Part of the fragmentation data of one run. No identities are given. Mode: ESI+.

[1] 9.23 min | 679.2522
50-100%: 337.105,365.135 | 15-50%: 366.138 | 0-15%: 338.105

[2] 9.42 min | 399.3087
50-100%: 399.308 | 15-50%: 115.962 | 0-15%: 116.974,133.973,247.932,337.109,347.997

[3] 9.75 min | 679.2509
50-100%: 365.135 | 15-50%: 337.104,366.139 | 0-15%: 338.108

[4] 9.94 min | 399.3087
50-100%: 399.309 | 15-50%: 115.964,133.976 | 0-15%: 116.973,117.959,397.295

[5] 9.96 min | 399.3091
50-100%: 399.308 | 0-15%: 115.965,116.973,117.961,118.966,133.977,149.990,159.969,177.982

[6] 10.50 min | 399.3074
50-100%: 399.309 | 0-15%: 115.965,116.971,117.959,149.986,163.076,397.295

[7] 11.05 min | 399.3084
50-100%: 399.308 | 0-15%: 115.963,116.971,117.959,133.972,163.080,397.300

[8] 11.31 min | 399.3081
50-100%: 399.308 | 0-15%: 115.964,116.973,117.959,133.974,135.971,149.984,191.145,248.071,344.665,352.683,353.181,393.971

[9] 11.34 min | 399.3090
50-100%: 399.306 | 0-15%: 115.965,116.971,133.975,149.983,177.979,338.978,352.680,397.295

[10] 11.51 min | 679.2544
50-100%: 365.135 | 15-50%: 337.104,366.136 | 0-15%: 338.111

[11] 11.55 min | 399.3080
50-100%: 399.309 | 0-15%: 115.964,116.971,117.958,133.975,151.982,177.979

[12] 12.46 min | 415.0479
50-100%: 149.060 | 15-50%: 105.034,150.062,239.001,283.025 | 0-15%: 106.041,150.984,168.995,176.998,194.970,195.009,212.987,230.997,257.010,265.015,284.034,343.027

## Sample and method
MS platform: maXis
This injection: method: C18 RP-UPLC maXis Impact positive mode; run type: blank
Tags: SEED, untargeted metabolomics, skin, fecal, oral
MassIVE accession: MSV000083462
